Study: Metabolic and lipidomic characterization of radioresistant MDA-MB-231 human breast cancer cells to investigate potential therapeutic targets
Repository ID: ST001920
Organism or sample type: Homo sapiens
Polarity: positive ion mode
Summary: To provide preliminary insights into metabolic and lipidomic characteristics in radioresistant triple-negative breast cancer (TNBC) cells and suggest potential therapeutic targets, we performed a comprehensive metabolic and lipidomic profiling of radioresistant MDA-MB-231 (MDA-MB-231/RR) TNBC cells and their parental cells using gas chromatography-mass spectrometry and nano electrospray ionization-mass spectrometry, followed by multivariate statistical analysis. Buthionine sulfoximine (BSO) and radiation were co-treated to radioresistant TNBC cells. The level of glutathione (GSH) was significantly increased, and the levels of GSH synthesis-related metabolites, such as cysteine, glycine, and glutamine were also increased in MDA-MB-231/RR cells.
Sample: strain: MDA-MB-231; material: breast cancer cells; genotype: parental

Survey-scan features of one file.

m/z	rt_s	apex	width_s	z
609.7	32	2.4e4	0	-
609.3	32	2.2e4	1	-
734.6	32	3.7e4	6	1
814.9	32	2.4e4	23	-
793.5	32	2.1e4	3	-
1038.9	32	1.8e4	2	-
671.1	32	1.8e4	3	1
822.3	32	2.3e4	1	-
784.3	32	3.3e4	4	-
1013.9	32	2.9e4	1	-
685.1	32	2.5e4	4	-
1032.6	32	1.9e4	6	-
770.5	32	1.8e4	9	-
703.8	32	1.8e4	1	-
670.4	32	1.7e4	7	-
816.7	32	2.9e4	3	-
1008.9	32	2.7e4	3	-
719.3	32	2.2e4	3	-
1070.4	32	1.9e4	3	-
688.4	32	2.1e4	5	-
627.1	32	2.1e4	7	-
823.9	32	2.0e4	5	-
575.5	32	1.8e4	5	-
822.6	32	2.7e4	1	-
747.8	32	2.6e4	1	-
704.5	32	2.3e4	6	-
608.1	32	2.1e4	6	-
806.6	32	2.0e4	7	-
1041.7	32	1.9e4	7	-
744.4	32	1.9e4	7	-
1042.2	32	1.8e4	1	-
628.6	32	1.7e4	4	-
773.0	32	1.7e4	2	-
805.1	32	2.7e4	7	-
763.4	32	1.7e4	5	-
831.9	33	2.3e4	11	-
1036.8	33	2.3e4	6	-
563.7	33	2.3e4	1	-
624.7	33	2.0e4	6	-
707.6	33	1.9e4	6	-
793.0	33	1.7e4	2	-
774.5	33	2.5e4	10	-
822.0	33	2.3e4	9	1
832.2	33	2.2e4	7	-
598.7	33	2.2e4	22	-
684.8	33	1.7e4	2	-
896.6	33	2.1e4	10	-
796.3	33	2.0e4	4	-
776.6	33	1.9e4	3	-
810.6	33	2.6e4	2	-
832.8	33	2.3e4	2	-
776.4	33	2.1e4	11	-
627.2	33	2.1e4	2	-
1039.4	33	2.0e4	8	-
1068.9	33	1.9e4	1	-
594.0	33	1.9e4	1	-
1009.5	33	3.6e4	4	-
1014.5	33	2.8e4	5	-
684.1	33	2.7e4	4	-
706.5	33	2.6e4	8	-
1087.9	33	2.4e4	1	-
798.6	33	2.3e4	5	-
719.4	33	1.9e4	7	-
591.0	33	1.8e4	8	-
1071.4	33	1.7e4	3	-
895.4	33	3.6e4	2	1
609.0	33	3.2e4	1	-
762.5	33	3.0e4	6	-
763.1	33	2.4e4	4	-
790.0	33	2.3e4	3	-
794.7	33	2.2e4	3	-
834.9	33	2.2e4	1	-
687.2	33	1.8e4	6	-
746.5	33	3.6e4	6	-
818.1	33	3.1e4	5	-
626.5	33	1.9e4	3	-
593.6	33	1.8e4	6	-
1032.1	33	1.8e4	6	-
734.7	33	2.9e4	2	-
1035.9	33	2.7e4	4	-
814.5	33	2.2e4	3	-
704.5	33	2.2e4	6	-
585.5	33	2.0e4	5	-
797.5	33	2.0e4	1	-
600.9	33	1.9e4	3	-
795.8	33	1.8e4	1	-
758.0	34	3.2e4	1	-
507.3	34	3.2e4	1	-
576.7	34	3.0e4	12	-
810.8	34	2.8e4	4	-
584.9	34	2.7e4	5	-
815.5	34	2.7e4	4	-
564.4	34	2.4e4	2	-
1035.2	34	2.3e4	5	-
1042.0	34	2.0e4	14	1
561.2	34	1.9e4	7	-
1009.9	34	3.1e4	6	-
611.3	34	2.2e4	1	-
824.4	34	2.1e4	3	-
772.5	34	2.0e4	4	-
